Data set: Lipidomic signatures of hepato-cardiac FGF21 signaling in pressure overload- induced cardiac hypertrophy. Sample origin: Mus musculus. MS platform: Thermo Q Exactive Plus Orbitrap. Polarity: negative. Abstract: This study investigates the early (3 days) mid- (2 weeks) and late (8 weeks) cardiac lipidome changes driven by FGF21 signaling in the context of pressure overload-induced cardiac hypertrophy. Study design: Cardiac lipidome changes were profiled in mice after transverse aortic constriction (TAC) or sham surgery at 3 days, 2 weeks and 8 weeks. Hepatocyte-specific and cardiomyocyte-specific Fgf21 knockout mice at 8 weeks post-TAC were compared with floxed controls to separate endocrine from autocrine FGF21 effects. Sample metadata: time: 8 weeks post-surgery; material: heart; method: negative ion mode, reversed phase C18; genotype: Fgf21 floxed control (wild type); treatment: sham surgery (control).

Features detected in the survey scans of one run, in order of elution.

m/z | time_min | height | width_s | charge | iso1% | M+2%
247.8239 | 10.20 | 1.1e5 | 41 | - | - | -
383.0156 | 10.20 | 7.9e4 | 163 | - | - | -
403.0215 | 10.20 | 7.4e4 | 34 | - | - | -
253.1194 | 10.20 | 6.1e4 | 90 | - | - | -
230.9881 | 10.20 | 6.1e4 | 12 | - | - | -
245.8243 | 10.22 | 4.0e5 | 39 | - | - | -
746.5507 | 10.22 | 1.2e5 | 11 | 1 | 58 | -
730.5405 | 10.22 | 1.2e5 | 17 | 1 | 63 | -
279.1717 | 10.22 | 1.1e5 | 76 | - | - | -
866.6293 | 10.24 | 1.6e5 | 11 | 1 | 60 | -
736.5719 | 10.24 | 1.3e5 | 9 | 1 | 71 | -
259.9011 | 10.24 | 6.3e4 | 40 | - | - | -
583.0401 | 10.24 | 6.0e4 | 78 | - | - | -
818.5720 | 10.25 | 4.2e5 | 9 | 1 | 46 | 12
423.0083 | 10.25 | 6.0e4 | 129 | - | - | -
301.8665 | 10.26 | 7.6e4 | 41 | - | - | -
818.5331 | 10.32 | 7.6e4 | 12 | - | - | -
899.4747 | 10.37 | 3.2e5 | 11 | 1 | 56 | 22
898.4763 | 10.37 | 1.2e5 | 10 | - | - | -
850.4707 | 10.38 | 2.8e5 | 12 | 1 | 57 | 21
729.6163 | 10.38 | 2.1e5 | 29 | 1 | 55 | -
1027.8673 | 10.40 | 7.5e4 | 19 | - | - | -
928.4264 | 10.40 | 6.3e4 | 9 | - | - | -
742.6328 | 10.41 | 9.7e4 | 23 | - | - | -
932.6402 | 10.41 | 9.2e4 | 11 | 1 | 79 | -
866.4657 | 10.41 | 9.1e4 | 7 | 1 | 67 | -
150.8883 | 10.41 | 8.7e4 | 15 | - | - | -
541.0507 | 10.41 | 6.2e4 | 20 | - | - | -
725.6426 | 10.42 | 1.9e5 | 18 | - | - | -
744.6015 | 10.42 | 1.1e5 | 7 | - | - | -
775.5143 | 10.42 | 8.0e4 | 10 | - | - | -
251.1401 | 10.42 | 6.4e4 | 117 | - | - | -
173.0808 | 10.42 | 6.0e4 | 20 | - | - | -
830.6487 | 10.43 | 3.2e5 | 14 | 1 | 29 | -
162.8873 | 10.43 | 1.0e5 | 50 | - | - | -
909.6345 | 10.43 | 6.2e4 | 14 | - | - | -
164.8880 | 10.44 | 1.4e5 | 181 | - | - | -
951.5602 | 10.44 | 1.4e5 | 14 | - | - | -
156.9798 | 10.44 | 1.1e5 | 78 | - | - | -
954.4423 | 10.44 | 8.9e4 | 7 | - | - | -
876.4866 | 10.46 | 3.1e5 | 8 | 1 | 51 | 27
925.4904 | 10.46 | 2.9e5 | 11 | - | - | -
839.6195 | 10.46 | 2.1e5 | 55 | - | - | -
892.4816 | 10.46 | 1.1e5 | 8 | 1 | 55 | -
474.2864 | 10.46 | 6.4e4 | 59 | - | - | -
743.6111 | 10.47 | 3.0e5 | 10 | 1 | 38 | -
917.6072 | 10.47 | 2.9e5 | 10 | 1 | 49 | 16
762.6011 | 10.47 | 2.9e5 | 18 | 1 | 47 | 15
820.6194 | 10.47 | 2.6e5 | 14 | 1 | 48 | -
952.5593 | 10.47 | 2.0e5 | 15 | 1 | 59 | 25
871.6166 | 10.47 | 1.2e5 | 14 | 1 | 43 | -
924.4925 | 10.47 | 8.7e4 | 11 | - | - | -
163.8885 | 10.47 | 6.0e4 | 63 | - | - | -
843.5935 | 10.48 | 2.7e5 | 58 | - | - | -
793.6006 | 10.48 | 1.2e5 | 12 | - | - | -
929.4851 | 10.48 | 7.4e4 | 9 | - | - | -
880.4814 | 10.48 | 6.4e4 | 9 | - | - | -
926.4934 | 10.50 | 1.7e5 | 11 | - | - | -
807.6411 | 10.50 | 7.3e4 | 13 | - | - | -
196.8781 | 10.50 | 7.1e4 | 35 | - | - | -
743.5968 | 10.51 | 2.3e5 | 7 | - | - | -
230.9881 | 10.53 | 6.9e4 | 11 | - | - | -
844.5942 | 10.55 | 1.5e5 | 16 | - | - | -
802.5774 | 10.55 | 9.6e4 | 13 | - | - | -
818.6204 | 10.56 | 7.8e4 | 18 | - | - | -
817.6170 | 10.60 | 2.2e5 | 18 | - | - | -
790.5680 | 10.60 | 6.1e4 | 12 | - | - | -
334.8557 | 10.63 | 1.7e5 | 14 | - | - | -
230.9879 | 10.63 | 6.5e4 | 8 | - | - | -
240.9113 | 10.63 | 6.1e4 | 14 | - | - | -
336.8564 | 10.64 | 2.2e5 | 14 | - | - | -
804.5789 | 10.64 | 6.8e4 | 62 | - | - | -
955.5230 | 10.64 | 6.6e4 | 11 | 1 | 73 | -
702.5456 | 10.65 | 1.5e5 | 17 | 1 | 52 | -
217.8777 | 10.65 | 6.8e4 | 12 | - | - | -
243.8241 | 10.67 | 2.9e5 | 15 | - | - | -
242.8234 | 10.67 | 1.7e5 | 14 | - | - | -
359.8462 | 10.67 | 1.0e5 | 19 | - | - | -
332.8561 | 10.67 | 8.9e4 | 17 | - | - | -
258.9009 | 10.68 | 1.4e5 | 15 | - | - | -
227.9066 | 10.68 | 9.5e4 | 15 | - | - | -
182.9184 | 10.68 | 7.6e4 | 14 | - | - | -
246.8237 | 10.69 | 4.1e5 | 14 | - | - | -
818.5719 | 10.69 | 4.0e5 | 10 | 1 | 52 | 19
240.8251 | 10.69 | 2.9e5 | 12 | - | - | -
244.8229 | 10.69 | 2.9e5 | 15 | - | - | -
245.8244 | 10.69 | 1.8e5 | 15 | - | - | -
248.8258 | 10.69 | 1.6e5 | 13 | - | - | -
183.9162 | 10.69 | 1.5e5 | 15 | - | - | -
333.8568 | 10.69 | 1.5e5 | 14 | - | - | -
198.9035 | 10.69 | 1.4e5 | 10 | - | - | -
330.8577 | 10.69 | 1.2e5 | 13 | - | - | -
207.8778 | 10.69 | 8.4e4 | 15 | - | - | -
909.6444 | 10.69 | 7.1e4 | 12 | - | - | -
823.5832 | 10.69 | 7.0e4 | 34 | - | - | -
244.8971 | 10.70 | 3.8e5 | 10 | - | - | -
245.8947 | 10.70 | 3.4e5 | 9 | - | - | -
199.8503 | 10.70 | 2.9e5 | 13 | - | - | -
201.8582 | 10.70 | 2.1e5 | 13 | - | - | -
243.9058 | 10.70 | 1.2e5 | 11 | - | - | -
198.8636 | 10.70 | 1.1e5 | 13 | - | - | -
226.9087 | 10.70 | 9.5e4 | 15 | - | - | -
794.5728 | 10.70 | 8.5e4 | 12 | - | - | -
230.9882 | 10.70 | 7.1e4 | 5 | - | - | -
453.0183 | 10.70 | 6.5e4 | 26 | - | - | -
365.0249 | 10.70 | 6.4e4 | 12 | - | - | -
201.8791 | 10.70 | 6.4e4 | 11 | - | - | -
224.9973 | 10.70 | 6.3e4 | 57 | - | - | -
304.8662 | 10.70 | 6.2e4 | 13 | - | - | -
321.0181 | 10.70 | 6.2e4 | 79 | - | - | -
342.8557 | 10.71 | 1.1e5 | 52 | - | - | -
335.8568 | 10.71 | 9.4e4 | 15 | - | - | -
230.9880 | 10.77 | 6.3e4 | 26 | - | - | -
341.8579 | 10.78 | 8.2e4 | 58 | - | - | -
858.6699 | 10.83 | 6.3e4 | 10 | - | - | -
212.9974 | 10.84 | 7.3e4 | 25 | - | - | -
633.0374 | 10.84 | 6.9e4 | 32 | - | - | -
895.6277 | 10.84 | 6.0e4 | 14 | - | - | -
875.4740 | 10.85 | 2.0e5 | 12 | 1 | 47 | -
218.8773 | 10.85 | 1.4e5 | 115 | - | - | -
826.4709 | 10.85 | 1.2e5 | 10 | 1 | 65 | -
166.8900 | 10.85 | 8.5e4 | 25 | - | - | -
757.5589 | 10.87 | 1.3e5 | 15 | - | - | -
340.8599 | 10.87 | 6.2e4 | 15 | - | - | -
193.9258 | 10.88 | 1.1e5 | 227 | - | - | -
894.6249 | 10.88 | 1.0e5 | 10 | - | - | -
836.6206 | 10.88 | 9.2e4 | 18 | - | - | -
874.4760 | 10.88 | 6.3e4 | 12 | - | - | -
981.5385 | 10.89 | 2.0e5 | 26 | 1 | 65 | -
161.8883 | 10.89 | 9.4e4 | 66 | - | - | -
212.9973 | 10.89 | 7.3e4 | 7 | - | - | -
773.5906 | 10.90 | 8.8e4 | 18 | - | - | -
743.6362 | 10.90 | 6.1e4 | 12 | - | - | -
947.5891 | 10.92 | 9.6e4 | 25 | - | - | -
870.6241 | 10.92 | 6.3e4 | 19 | 1 | 66 | -
756.5559 | 10.94 | 3.1e5 | 12 | - | - | -
772.5879 | 10.94 | 1.9e5 | 21 | - | - | -
726.6463 | 10.94 | 8.4e4 | 22 | - | - | -
307.0024 | 10.94 | 6.1e4 | 79 | - | - | -
849.5988 | 10.98 | 2.1e5 | 28 | 1 | 51 | -
980.5398 | 10.98 | 1.3e5 | 22 | - | - | -
900.5962 | 10.98 | 1.2e5 | 22 | 1 | 46 | -
565.0493 | 10.99 | 6.8e4 | 55 | - | - | -
593.0439 | 10.99 | 6.7e4 | 58 | - | - | -
946.5859 | 11.00 | 1.7e5 | 21 | - | - | -
822.5808 | 11.00 | 1.2e5 | 21 | - | - | -
397.0312 | 11.00 | 6.5e4 | 130 | - | - | -
212.9974 | 11.04 | 7.3e4 | 21 | - | - | -
235.1086 | 11.04 | 6.3e4 | 101 | - | - | -
768.5563 | 11.12 | 1.3e5 | 12 | 1 | 57 | -
724.5200 | 11.12 | 9.8e4 | 11 | 1 | 57 | -
627.5327 | 11.14 | 2.3e5 | 10 | 1 | 40 | -
178.8578 | 11.17 | 1.1e5 | 19 | - | - | -
572.4331 | 11.17 | 9.0e4 | 8 | - | - | -
511.0401 | 11.20 | 6.4e4 | 112 | - | - | -
850.5619 | 11.21 | 8.9e4 | 36 | 1 | 65 | -
228.9052 | 11.24 | 7.1e4 | 49 | - | - | -
215.8454 | 11.24 | 6.9e4 | 80 | - | - | -
882.6249 | 11.26 | 3.7e5 | 17 | 1 | 53 | -
326.1883 | 11.30 | 2.1e5 | 67 | - | - | -
358.8485 | 11.30 | 6.5e4 | 117 | - | - | -
908.6406 | 11.31 | 1.6e5 | 17 | - | - | -
359.8462 | 11.34 | 1.0e5 | 81 | - | - | -
909.6444 | 11.34 | 9.7e4 | 18 | - | - | -
227.9067 | 11.36 | 1.7e5 | 117 | - | - | -
802.5773 | 11.37 | 2.2e5 | 13 | 1 | 74 | -
212.9973 | 11.37 | 6.6e4 | 7 | - | - | -
235.9306 | 11.37 | 6.3e4 | 207 | - | - | -
245.0042 | 11.39 | 6.1e4 | 31 | - | - | -
257.0051 | 11.42 | 6.6e4 | 150 | - | - | -
651.4521 | 11.43 | 7.3e4 | 10 | - | - | -
349.8173 | 11.45 | 9.6e4 | 51 | - | - | -
230.9869 | 11.45 | 6.1e4 | 13 | - | - | -
764.5614 | 11.46 | 6.2e4 | 16 | - | - | -
184.8888 | 11.49 | 4.2e5 | 212 | - | - | -
183.9162 | 11.49 | 2.2e5 | 116 | - | - | -
180.8894 | 11.49 | 6.1e4 | 196 | - | - | -
220.8769 | 11.51 | 2.4e5 | 207 | - | - | -
389.0059 | 11.51 | 6.4e4 | 62 | - | - | -
186.8871 | 11.52 | 2.7e5 | 209 | - | - | -
178.8578 | 11.52 | 1.4e5 | 17 | - | - | -
790.5774 | 11.55 | 8.0e4 | 19 | 1 | 80 | -
800.6272 | 11.59 | 2.0e5 | 11 | 1 | 46 | -
202.8565 | 11.61 | 1.4e5 | 49 | - | - | -
212.9974 | 11.62 | 7.2e4 | 15 | - | - | -
818.6490 | 11.63 | 3.8e5 | 16 | 1 | 30 | -
806.5720 | 11.65 | 2.3e5 | 12 | 1 | 56 | -
653.5486 | 11.65 | 1.9e5 | 12 | 1 | 48 | -
178.8577 | 11.65 | 1.3e5 | 6 | - | - | -
805.6457 | 11.66 | 3.4e5 | 14 | 1 | 47 | 14
240.9113 | 11.66 | 1.2e5 | 116 | - | - | -
750.5347 | 11.66 | 1.0e5 | 10 | 1 | 62 | -
752.5610 | 11.67 | 4.0e5 | 14 | 1 | 54 | 15
218.8773 | 11.67 | 1.2e5 | 12 | - | - | -
885.6442 | 11.67 | 9.0e4 | 19 | - | - | -
844.4813 | 11.70 | 6.8e4 | 12 | - | - | -
230.9879 | 11.73 | 6.2e4 | 5 | - | - | -
893.4859 | 11.74 | 7.6e4 | 14 | 1 | 60 | -
884.6406 | 11.76 | 1.5e5 | 21 | - | - | -
222.8777 | 11.78 | 3.5e5 | 214 | - | - | -
176.8584 | 11.83 | 7.0e4 | 73 | - | - | -
158.8849 | 11.84 | 3.0e5 | 212 | - | - | -
330.8578 | 11.84 | 2.9e5 | 61 | - | - | -
224.8798 | 11.84 | 1.7e5 | 199 | - | - | -
771.5751 | 11.85 | 2.5e5 | 14 | 1 | 32 | -
178.8578 | 11.85 | 1.7e5 | 11 | - | - | -
301.8665 | 11.85 | 8.7e4 | 109 | - | - | -
245.0042 | 11.85 | 7.0e4 | 30 | - | - | -
337.8562 | 11.85 | 6.6e4 | 40 | - | - | -
161.8929 | 11.86 | 3.9e5 | 224 | - | - | -
159.8837 | 11.87 | 3.2e5 | 212 | - | - | -
157.8841 | 11.87 | 2.0e5 | 212 | - | - | -
698.5507 | 11.87 | 8.0e4 | 14 | 1 | 52 | -
178.9768 | 11.87 | 6.9e4 | 89 | - | - | -
764.5612 | 11.89 | 2.2e5 | 12 | 1 | 51 | -
189.8881 | 11.92 | 2.8e5 | 209 | - | - | -
218.8774 | 11.92 | 1.5e5 | 25 | - | - | -
746.6146 | 11.92 | 7.1e4 | 7 | - | - | -
779.5804 | 11.95 | 8.1e4 | 20 | - | - | -
182.9184 | 11.97 | 9.3e4 | 90 | - | - | -
790.5771 | 12.02 | 1.0e5 | 14 | 1 | 44 | -
834.6357 | 12.04 | 1.1e5 | 15 | - | - | -
820.6548 | 12.04 | 9.8e4 | 15 | - | - | -
965.5763 | 12.04 | 6.3e4 | 12 | - | - | -
820.5878 | 12.06 | 1.3e5 | 17 | 1 | 51 | -
226.9087 | 12.06 | 1.2e5 | 89 | - | - | -
931.6233 | 12.06 | 8.3e4 | 16 | 1 | 71 | -
636.5582 | 12.08 | 1.0e5 | 13 | 1 | 44 | -
308.9981 | 12.08 | 7.3e4 | 30 | - | - | -
875.6875 | 12.10 | 3.2e5 | 15 | 1 | 55 | -
966.5756 | 12.10 | 8.3e4 | 14 | 1 | 64 | -
802.5773 | 12.16 | 2.4e5 | 14 | 1 | 52 | -
849.6718 | 12.17 | 1.6e5 | 14 | - | - | -
178.8578 | 12.18 | 1.4e5 | 17 | - | - | -
857.6768 | 12.18 | 8.1e4 | 13 | - | - | -
850.6751 | 12.21 | 8.6e4 | 13 | - | - | -
245.9034 | 12.21 | 6.4e4 | 71 | - | - | -
218.8773 | 12.24 | 1.4e5 | 5 | - | - | -
790.5980 | 12.24 | 6.1e4 | 17 | - | - | -
155.8858 | 12.25 | 2.7e5 | 209 | - | - | -
820.6087 | 12.25 | 1.2e5 | 17 | - | - | -
164.8944 | 12.27 | 4.2e5 | 215 | - | - | -
158.8919 | 12.27 | 3.6e5 | 210 | - | - | -
219.8781 | 12.27 | 2.2e5 | 211 | - | - | -
221.8783 | 12.27 | 1.4e5 | 214 | - | - | -
192.8555 | 12.27 | 7.5e4 | 18 | - | - | -
274.8961 | 12.29 | 9.1e4 | 91 | - | - | -
195.8544 | 12.29 | 8.5e4 | 19 | - | - | -
178.8578 | 12.31 | 1.2e5 | 6 | - | - | -
243.9057 | 12.32 | 2.6e5 | 106 | - | - | -
163.8865 | 12.32 | 2.1e5 | 209 | - | - | -
197.8514 | 12.32 | 8.4e4 | 22 | - | - | -
366.8075 | 12.33 | 6.2e4 | 25 | - | - | -
243.8153 | 12.33 | 6.1e4 | 110 | - | - | -
192.8895 | 12.35 | 3.0e5 | 210 | - | - | -
1185.7370 | 12.35 | 2.6e5 | 22 | 1 | 72 | 33
200.8505 | 12.35 | 1.8e5 | 112 | - | - | -
918.6615 | 12.35 | 7.6e4 | 16 | - | - | -
216.8532 | 12.36 | 2.1e5 | 110 | - | - | -
247.8923 | 12.36 | 1.7e5 | 67 | - | - | -
180.9725 | 12.36 | 9.6e4 | 62 | - | - | -
210.8480 | 12.36 | 9.3e4 | 27 | - | - | -
246.8949 | 12.36 | 6.9e4 | 13 | - | - | -
218.8773 | 12.37 | 1.4e5 | 38 | - | - | -
178.8578 | 12.40 | 1.4e5 | 8 | - | - | -
298.8674 | 12.40 | 7.8e4 | 57 | - | - | -
335.8568 | 12.41 | 2.7e5 | 112 | - | - | -
176.8582 | 12.41 | 6.1e4 | 10 | - | - | -
796.5880 | 12.43 | 7.3e4 | 15 | - | - | -
892.6454 | 12.44 | 7.9e4 | 18 | - | - | -
816.6136 | 12.47 | 1.4e5 | 17 | 1 | 41 | -
740.5611 | 12.48 | 1.1e5 | 10 | 1 | 56 | -
846.6240 | 12.53 | 4.0e5 | 30 | 1 | 55 | -
330.8577 | 12.53 | 3.5e5 | 53 | - | - | -
258.9009 | 12.53 | 3.3e5 | 115 | - | - | -
178.8577 | 12.53 | 1.8e5 | 9 | - | - | -
840.6228 | 12.53 | 7.1e4 | 20 | - | - | -
300.8657 | 12.55 | 6.0e4 | 59 | - | - | -
332.8561 | 12.57 | 2.3e5 | 60 | - | - | -
843.5936 | 12.57 | 1.8e5 | 17 | - | - | -
304.8661 | 12.57 | 1.3e5 | 67 | - | - | -
1141.8446 | 12.57 | 7.6e4 | 8 | - | - | -
610.5615 | 12.57 | 7.6e4 | 17 | - | - | -
212.9974 | 12.57 | 7.3e4 | 33 | - | - | -
239.8172 | 12.57 | 6.1e4 | 47 | - | - | -
483.0456 | 12.57 | 6.0e4 | 17 | - | - | -
870.5643 | 12.58 | 1.1e5 | 13 | 1 | 67 | -
746.6156 | 12.58 | 1.0e5 | 13 | - | - | -
234.9292 | 12.58 | 9.7e4 | 53 | - | - | -
723.5360 | 12.58 | 6.6e4 | 15 | - | - | -
333.8568 | 12.59 | 3.9e5 | 116 | - | - | -
473.2831 | 12.59 | 8.7e4 | 14 | - | - | -
183.8551 | 12.59 | 7.1e4 | 59 | - | - | -
951.5062 | 12.60 | 2.7e5 | 13 | 1 | 58 | -
839.6196 | 12.60 | 1.3e5 | 14 | - | - | -
950.5078 | 12.60 | 1.1e5 | 13 | - | - | -
259.9011 | 12.60 | 7.6e4 | 116 | - | - | -
181.0860 | 12.60 | 6.4e4 | 14 | - | - | -
902.5024 | 12.63 | 1.6e5 | 13 | 1 | 64 | -
844.5966 | 12.63 | 1.0e5 | 19 | - | - | -
609.5581 | 12.64 | 1.7e5 | 18 | - | - | -
176.8866 | 12.64 | 9.7e4 | 199 | - | - | -
369.0364 | 12.64 | 6.4e4 | 30 | - | - | -
178.8577 | 12.65 | 1.7e5 | 6 | - | - | -
198.8636 | 12.70 | 2.5e5 | 113 | - | - | -
848.6310 | 12.70 | 7.1e4 | 30 | - | - | -
230.9313 | 12.73 | 9.0e4 | 209 | - | - | -
212.9973 | 12.73 | 8.0e4 | 21 | - | - | -
338.8582 | 12.76 | 2.3e5 | 116 | - | - | -
793.6171 | 12.76 | 1.4e5 | 32 | - | - | -
178.8577 | 12.76 | 1.4e5 | 4 | - | - | -
376.8362 | 12.77 | 1.0e5 | 20 | - | - | -
176.8583 | 12.77 | 8.3e4 | 17 | - | - | -
228.9051 | 12.77 | 6.0e4 | 28 | - | - | -
247.8238 | 12.78 | 1.4e5 | 55 | - | - | -
241.8253 | 12.78 | 8.0e4 | 26 | - | - | -
245.8159 | 12.78 | 8.0e4 | 57 | - | - | -
242.8286 | 12.78 | 6.5e4 | 49 | - | - | -
212.9102 | 12.79 | 1.2e5 | 123 | - | - | -
624.5578 | 12.82 | 2.4e5 | 11 | 1 | 43 | -
216.8791 | 12.82 | 2.3e5 | 157 | - | - | -
197.8558 | 12.83 | 9.0e4 | 102 | - | - | -
244.8291 | 12.83 | 8.3e4 | 30 | - | - | -
195.8544 | 12.84 | 7.7e4 | 24 | - | - | -
178.8577 | 12.86 | 1.4e5 | 6 | - | - | -
244.9035 | 12.86 | 8.2e4 | 6 | - | - | -
160.8851 | 12.87 | 2.0e5 | 212 | - | - | -
210.8479 | 12.87 | 8.9e4 | 15 | - | - | -
177.8879 | 12.87 | 7.0e4 | 96 | - | - | -
176.8583 | 12.87 | 6.2e4 | 10 | - | - | -
161.8929 | 12.90 | 3.7e5 | 21 | - | - | -
302.8654 | 12.90 | 9.2e4 | 58 | - | - | -
236.8415 | 12.91 | 1.1e5 | 19 | - | - | -
197.8514 | 12.91 | 9.5e4 | 22 | - | - | -
232.9296 | 12.91 | 6.5e4 | 61 | - | - | -
184.8630 | 12.92 | 8.0e4 | 20 | - | - | -
190.8584 | 12.93 | 1.2e5 | 23 | - | - | -
341.8848 | 12.95 | 1.4e5 | 26 | - | - | -
218.8771 | 12.95 | 1.1e5 | 4 | - | - | -
171.8842 | 12.97 | 3.4e5 | 25 | - | - | -
152.9102 | 12.97 | 8.4e4 | 14 | - | - | -
366.8074 | 12.97 | 7.2e4 | 18 | - | - | -
673.5745 | 12.97 | 6.1e4 | 5 | - | - | -
796.5876 | 12.97 | 6.0e4 | 13 | - | - | -
656.5842 | 12.98 | 1.6e5 | 7 | 1 | 52 | -
206.8784 | 12.98 | 9.5e4 | 18 | - | - | -
794.6204 | 12.98 | 6.0e4 | 27 | - | - | -
218.8773 | 12.99 | 1.0e5 | 6 | - | - | -
389.0058 | 12.99 | 6.3e4 | 24 | - | - | -
219.8748 | 13.00 | 2.0e5 | 21 | - | - | -
732.5560 | 13.00 | 6.8e4 | 5 | - | - | -
173.8813 | 13.01 | 1.2e5 | 17 | - | - | -
203.8774 | 13.01 | 8.9e4 | 27 | - | - | -
307.0024 | 13.01 | 6.7e4 | 17 | - | - | -
361.0113 | 13.01 | 6.2e4 | 11 | - | - | -
249.8919 | 13.03 | 1.5e5 | 10 | - | - | -
283.0013 | 13.03 | 9.4e4 | 14 | - | - | -
325.1810 | 13.04 | 2.5e5 | 91 | - | - | -
204.8782 | 13.04 | 1.5e5 | 60 | - | - | -
161.9124 | 13.04 | 1.4e5 | 62 | - | - | -
293.1796 | 13.04 | 1.0e5 | 18 | - | - | -
712.5663 | 13.04 | 9.0e4 | 8 | - | - | -
212.9973 | 13.04 | 9.0e4 | 7 | - | - | -
247.8988 | 13.04 | 8.0e4 | 6 | - | - | -
197.9056 | 13.04 | 7.6e4 | 10 | - | - | -
519.0271 | 13.04 | 7.4e4 | 11 | - | - | -
597.0561 | 13.04 | 6.8e4 | 11 | - | - | -
397.0112 | 13.04 | 6.0e4 | 10 | - | - | -
781.5959 | 13.05 | 3.8e5 | 6 | 1 | 25 | -
792.6136 | 13.05 | 3.5e5 | 31 | - | - | -
205.8770 | 13.05 | 1.6e5 | 54 | - | - | -
469.0296 | 13.05 | 8.8e4 | 11 | - | - | -
301.0119 | 13.05 | 7.2e4 | 13 | - | - | -
1211.7522 | 13.05 | 7.1e4 | 7 | - | - | -
368.9997 | 13.05 | 7.1e4 | 40 | - | - | -
483.0455 | 13.05 | 6.0e4 | 16 | - | - | -
818.6296 | 13.08 | 3.9e5 | 9 | 1 | 42 | 13
833.6124 | 13.08 | 1.3e5 | 13 | - | - | -
605.0441 | 13.08 | 6.3e4 | 13 | - | - | -
601.0308 | 13.08 | 6.2e4 | 17 | - | - | -
820.5879 | 13.10 | 2.7e5 | 5 | 1 | 36 | -
207.8778 | 13.10 | 2.4e5 | 57 | - | - | -
814.6430 | 13.10 | 2.1e5 | 4 | - | - | -
201.8791 | 13.10 | 1.3e5 | 28 | - | - | -
850.5618 | 13.10 | 1.2e5 | 11 | 1 | 51 | -
209.8799 | 13.10 | 8.3e4 | 20 | - | - | -
230.9882 | 13.10 | 7.7e4 | 12 | - | - | -
289.0119 | 13.10 | 7.7e4 | 20 | - | - | -
397.0310 | 13.10 | 7.3e4 | 6 | - | - | -
341.1962 | 13.10 | 6.6e4 | 21 | - | - | -
239.8682 | 13.10 | 6.2e4 | 15 | - | - | -
758.5716 | 13.11 | 3.4e5 | 7 | 1 | 56 | -
178.8577 | 13.11 | 2.3e5 | 19 | - | - | -
667.5640 | 13.11 | 2.3e5 | 4 | - | - | -
868.6447 | 13.11 | 1.7e5 | 7 | 1 | 63 | -
878.5930 | 13.11 | 1.6e5 | 31 | 1 | 67 | -
819.6616 | 13.11 | 1.5e5 | 6 | - | - | -
803.6292 | 13.11 | 8.9e4 | 30 | - | - | -
828.4866 | 13.11 | 8.5e4 | 5 | - | - | -
208.8484 | 13.11 | 7.4e4 | 6 | - | - | -
